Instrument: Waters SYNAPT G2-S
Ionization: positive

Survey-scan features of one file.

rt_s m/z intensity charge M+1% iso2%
132 445.286 3.6e2 - - -
132 838.224 3.4e2 - - -
132 349.179 3.0e2 - - -
133 503.100 5.3e2 - - -
133 135.078 4.2e2 - - -
133 459.302 3.5e2 - - -
133 539.156 3.0e2 - - -
133 316.085 3.0e2 - - -
134 318.073 5.9e2 - - -
134 430.156 3.5e2 - - -
134 361.136 3.2e2 - - -
134 764.207 3.1e2 - - -
134 332.111 2.9e2 - - -
134 432.174 2.9e2 - - -
135 313.155 4.7e2 - - -
135 708.116 4.3e2 - - -
135 679.432 3.3e2 - - -
135 360.124 3.2e2 - - -
136 408.357 4.5e2 - - -
136 665.571 3.8e2 - - -
136 164.993 3.0e2 - - -
137 209.170 4.8e2 - - -
137 781.126 3.8e2 - - -
137 304.081 3.5e2 - - -
138 152.069 5.1e2 - - -
138 414.163 3.1e2 - - -
139 542.559 4.9e2 - - -
139 430.434 3.8e2 - - -
139 709.121 3.0e2 - - -
140 502.489 4.8e2 - - -
140 489.311 4.3e2 - - -
140 214.251 3.9e2 - - -
140 139.121 3.7e2 - - -
140 306.301 3.1e2 - - -
140 286.306 3.1e2 - - -
140 523.593 3.1e2 - - -
140 533.341 3.0e2 - - -
140 665.413 2.9e2 - - -
141 708.122 4.0e2 - - -
141 783.145 3.0e2 - - -
141 165.112 2.9e2 - - -
142 172.093 4.2e2 - - -
142 332.350 4.1e2 - - -
142 403.406 3.3e2 - - -
144 376.353 4.9e2 - - -
144 512.407 3.5e2 - - -
144 503.326 3.4e2 - - -
144 637.460 3.2e2 - - -
144 303.084 2.9e2 - - -
145 365.152 4.7e2 - - -
145 365.106 4.1e2 - - -
145 162.089 2.8e2 - - -
146 356.063 4.3e2 - - -
146 329.098 3.3e2 - - -
146 664.452 3.3e2 - - -
147 419.119 2.8e2 - - -
148 538.161 5.7e2 - - -
148 404.093 3.4e2 - - -
148 504.101 2.9e2 - - -
149 376.093 4.4e2 - - -
149 725.219 3.9e2 - - -
149 468.382 3.0e2 - - -
149 185.061 3.0e2 - - -
149 430.154 3.0e2 - - -
150 212.235 5.7e2 - - -
150 751.219 3.5e2 - - -
151 346.342 4.2e2 - - -
151 242.281 3.8e2 - - -
152 422.468 5.4e2 - - -
152 280.114 4.6e2 - - -
152 373.067 3.4e2 - - -
152 389.091 3.3e2 - - -
152 260.088 2.9e2 - - -
153 230.137 5.6e2 - - -
153 221.082 4.5e2 - - -
153 429.233 3.4e2 - - -
153 360.333 3.2e2 - - -
153 453.202 3.1e2 - - -
153 478.222 2.9e2 - - -
154 357.064 3.9e2 - - -
154 306.304 3.4e2 - - -
154 552.623 3.2e2 - - -
154 272.091 3.1e2 - - -
156 615.395 5.1e2 - - -
156 837.234 3.8e2 - - -
156 168.046 3.2e2 - - -
156 275.092 2.9e2 - - -
157 342.014 3.2e2 - - -
157 533.336 3.1e2 - - -
158 373.116 3.2e2 - - -
159 327.377 4.0e2 - - -
159 615.447 3.2e2 - - -
159 395.161 3.0e2 - - -
160 282.048 4.6e2 - - -
160 659.470 3.0e2 - - -
161 374.372 3.9e2 - - -
161 539.159 3.7e2 - - -
161 229.047 3.2e2 - - -
162 689.186 4.8e2 - - -
163 330.094 4.0e2 - - -
163 364.138 3.0e2 - - -
164 253.223 4.6e2 - - -
164 472.445 4.3e2 - - -
164 387.121 3.8e2 - - -
164 453.202 3.7e2 - - -
164 459.081 3.0e2 - - -
165 333.054 4.0e2 - - -
165 430.434 3.6e2 - - -
165 313.156 3.1e2 - - -
165 614.468 2.8e2 - - -
166 366.405 5.9e2 - - -
166 547.352 3.7e2 - - -
166 361.083 3.4e2 - - -
166 473.124 3.4e2 - - -
166 329.100 3.2e2 - - -
166 247.163 3.1e2 - - -
166 321.126 2.9e2 - - -
168 286.306 4.5e2 - - -
169 375.209 4.5e2 - - -
169 403.095 4.3e2 - - -
169 399.245 3.3e2 - - -
169 430.154 2.9e2 - - -
171 185.060 5.0e2 - - -
171 332.304 4.3e2 - - -
171 294.072 3.3e2 - - -
171 124.963 3.0e2 - - -
172 363.368 5.4e2 - - -
172 409.177 3.9e2 - - -
172 445.286 3.4e2 - - -
172 600.459 2.9e2 - - -
173 302.103 4.2e2 - - -
173 637.456 3.6e2 - - -
173 152.069 3.6e2 - - -
173 391.203 2.9e2 - - -
173 337.229 2.9e2 - - -
174 512.408 4.5e2 - - -
174 239.145 3.8e2 - - -
174 132.100 3.2e2 - - -
174 401.259 3.1e2 - - -
175 522.591 4.9e2 - - -
175 751.223 3.8e2 - - -
175 324.179 3.5e2 - - -
175 531.525 3.1e2 - - -
175 373.178 3.0e2 - - -
175 349.324 2.9e2 - - -
176 635.403 4.2e2 - - -
176 332.183 3.7e2 - - -
177 440.172 4.2e2 - - -
177 346.306 3.4e2 - - -
177 350.195 3.3e2 - - -
178 171.147 5.0e2 - - -
178 330.092 3.9e2 - - -
178 360.081 3.8e2 - - -
180 402.218 3.9e2 - - -
180 394.435 3.9e2 - - -
180 543.561 3.7e2 - - -
180 591.379 3.4e2 - - -
180 710.198 2.9e2 - - -
181 781.148 4.4e2 - - -
182 266.116 3.2e2 - - -
182 360.331 3.1e2 - - -
183 139.074 3.0e2 - - -
184 165.112 3.5e2 - - -
184 306.305 3.0e2 - - -
185 780.130 3.4e2 - - -
185 503.326 3.4e2 - - -
185 261.127 3.3e2 - - -
185 332.303 3.1e2 - - -
186 708.123 3.6e2 - - -
186 221.083 3.1e2 - - -
187 836.239 5.5e2 - - -
187 300.211 2.9e2 - - -
188 139.121 2.8e2 - - -
189 305.041 3.9e2 - - -
190 424.196 5.0e2 - - -
190 502.486 3.5e2 - - -
190 422.190 3.5e2 - - -
191 679.429 3.0e2 - - -
191 166.084 2.9e2 - - -
193 577.363 3.9e2 - - -
193 316.083 3.5e2 - - -
196 361.064 4.3e2 - - -
196 665.579 4.0e2 - - -
196 333.054 3.0e2 - - -
198 746.555 3.3e2 - - -
198 178.132 3.1e2 - - -
200 261.074 4.2e2 - - -
200 530.527 3.8e2 - - -
200 531.526 3.2e2 - - -
201 803.225 3.3e2 - - -
201 468.383 3.0e2 - - -
201 346.341 2.9e2 - - -
202 144.100 4.7e2 - - -
203 414.164 4.2e2 - - -
203 305.043 3.1e2 - - -
204 148.997 5.3e2 - - -
204 224.090 3.2e2 - - -
204 577.366 3.0e2 - - -
205 665.572 5.1e2 - - -
206 600.458 3.4e2 - - -
